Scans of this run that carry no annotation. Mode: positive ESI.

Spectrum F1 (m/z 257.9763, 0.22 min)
strong (>30%): 80.948 82.945 191.040
medium (5-30%): 134.018 140.903 191.076 200.040
weak (<5%): 142.900 198.862 199.990 200.859

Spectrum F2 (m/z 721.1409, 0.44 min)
strong (>30%): 196.034 372.065
medium (5-30%): 62.982 104.992 116.992 197.038 221.003 373.069 677.602
weak (<5%): 272.915 377.408 437.022 447.235 536.388

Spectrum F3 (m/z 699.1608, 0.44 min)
strong (>30%): 196.034 372.066
medium (5-30%): 104.992 116.992 197.038 221.003 373.069
weak (<5%): 62.982 132.987 152.070 162.997 174.052 629.936 646.057

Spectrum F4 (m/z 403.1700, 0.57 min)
strong (>30%): 182.081
medium (5-30%): 74.012 77.958 108.044 143.828 164.920 174.052 183.084 196.034 274.778 275.990 314.116 372.345

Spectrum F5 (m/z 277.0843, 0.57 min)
strong (>30%): 196.034 197.038
medium (5-30%): 80.948 149.023 182.081 219.057
weak (<5%): 92.063 132.065 213.922 236.971 263.189 264.142

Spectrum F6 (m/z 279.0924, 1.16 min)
strong (>30%): 279.092
medium (5-30%): 80.948 82.945 90.977 120.081 149.023 164.920 166.086 219.056
weak (<5%): 57.070 150.988 235.107

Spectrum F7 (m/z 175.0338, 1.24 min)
strong (>30%): 106.992 125.002 128.951 146.961 158.002 175.034
medium (5-30%): 55.935 88.969 97.008 107.950 125.961 135.945 146.060 151.937

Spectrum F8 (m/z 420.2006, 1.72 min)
strong (>30%): 201.127 244.169 420.200
medium (5-30%): 52.940 80.948 90.977 129.097 145.065 177.912 199.111 224.029 245.172 312.742 382.082

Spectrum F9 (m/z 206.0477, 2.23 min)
strong (>30%): 84.960 143.996
medium (5-30%): 59.050 68.036 102.970 102.996 116.053 125.986 184.969

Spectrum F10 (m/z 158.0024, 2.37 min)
strong (>30%): 55.935 97.008 106.992 113.964 125.002 128.951
medium (5-30%): 72.938 78.997 90.948 90.977 107.950 131.974 135.945 146.961

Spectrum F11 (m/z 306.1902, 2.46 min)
strong (>30%): 120.003 240.023 262.005
medium (5-30%): 90.977 237.041 238.028 266.023
weak (<5%): 65.028 90.082 113.123 189.075 199.020

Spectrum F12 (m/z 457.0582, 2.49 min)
strong (>30%): 120.003 240.024 262.005
medium (5-30%): 241.026 263.009
weak (<5%): 58.908 83.969 98.104 174.169 448.993

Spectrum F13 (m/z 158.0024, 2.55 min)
strong (>30%): 97.008 106.992 113.964 125.002 128.950
medium (5-30%): 55.935 72.938 78.997 88.969 90.948 90.977 131.974 135.945 146.961

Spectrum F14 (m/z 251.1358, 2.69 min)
strong (>30%): 59.050 191.104
medium (5-30%): 57.034 60.053 80.946 80.948 117.091 193.084

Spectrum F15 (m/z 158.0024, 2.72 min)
strong (>30%): 97.008 106.992 113.964 125.002 128.951
medium (5-30%): 55.935 72.081 72.938 78.997 90.948 90.977 131.974 135.945 146.961

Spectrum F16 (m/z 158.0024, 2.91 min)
strong (>30%): 90.977 97.008 106.992 113.964 125.002 128.951
medium (5-30%): 55.935 72.081 72.938 78.997 90.948 131.974 135.945 146.961

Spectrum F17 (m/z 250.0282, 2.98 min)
strong (>30%): 227.012
medium (5-30%): 89.955 90.977 97.107 165.971 183.002 183.022 197.134 199.018 204.984 209.002 228.016
weak (<5%): 102.923 146.907

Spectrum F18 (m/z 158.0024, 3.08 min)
strong (>30%): 90.977 97.008 106.992 113.964 125.002 128.951
medium (5-30%): 55.935 59.050 72.081 72.938 78.997 131.974 135.945 146.961

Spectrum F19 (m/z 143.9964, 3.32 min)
strong (>30%): 84.960 100.112 114.115 121.966
medium (5-30%): 72.081 102.970 103.956 120.023
weak (<5%): 62.930 85.076 98.060 115.119 120.981 122.019

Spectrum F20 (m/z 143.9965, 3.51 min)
strong (>30%): 84.960 100.112
medium (5-30%): 72.081 102.970 103.956 114.115 120.023 121.966
weak (<5%): 58.066 62.930 85.077 115.119 120.981 122.019

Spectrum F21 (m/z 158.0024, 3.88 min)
strong (>30%): 90.977 97.008 106.992 125.002 128.951
medium (5-30%): 55.935 72.081 78.997 90.948 98.097 113.964 131.974 135.945 146.961

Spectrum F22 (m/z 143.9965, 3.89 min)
strong (>30%): 84.960 100.112 121.966
medium (5-30%): 72.081 103.956 114.115 120.023
weak (<5%): 58.066 62.930 98.097 101.115 102.970 115.118 120.981

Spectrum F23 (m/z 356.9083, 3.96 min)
strong (>30%): 90.977 220.934
medium (5-30%): 80.948 96.922 100.078 288.921
weak (<5%): 110.123

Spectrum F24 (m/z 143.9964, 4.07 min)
strong (>30%): 100.112 121.966
medium (5-30%): 62.930 72.081 84.960 102.970 103.956 114.115 120.023
weak (<5%): 85.076 88.023 98.060 98.097 101.116

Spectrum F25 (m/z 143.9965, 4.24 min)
strong (>30%): 100.112 121.966
medium (5-30%): 62.930 72.081 84.960 102.970 103.956 114.115 120.023
weak (<5%): 58.066 79.018 98.060 98.097 101.116

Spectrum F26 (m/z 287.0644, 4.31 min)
strong (>30%): 90.977 287.064
medium (5-30%): 113.060 118.971 220.934
weak (<5%): 69.034 80.948 82.945 114.063 120.987 123.911 197.041 235.168 267.727

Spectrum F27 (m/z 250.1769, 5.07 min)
strong (>30%): 250.177
medium (5-30%): 79.055 80.948 90.977 92.116 107.070 204.765
weak (<5%): 59.920 77.042 82.932 83.053 119.065

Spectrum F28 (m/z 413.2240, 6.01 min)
strong (>30%): 90.977 345.236
medium (5-30%): 64.978 80.948 82.945 119.085 158.964 346.240
weak (<5%): 60.032 71.948 129.001 231.988 234.179 330.031

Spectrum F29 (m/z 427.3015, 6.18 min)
strong (>30%): 90.977 427.301
medium (5-30%): 80.948 84.878 96.922 97.971 116.024 142.010 155.808 216.923 289.766 354.805 388.072 416.064

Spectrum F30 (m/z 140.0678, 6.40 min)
strong (>30%): 74.097 113.964 116.972 140.068
medium (5-30%): 56.943 70.066 72.938 90.948 98.096 98.961 118.967 131.974
weak (<5%): 57.935 111.968

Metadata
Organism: Homo sapiens
MS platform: Q Exactive
Sample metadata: material: blood plasma
Project: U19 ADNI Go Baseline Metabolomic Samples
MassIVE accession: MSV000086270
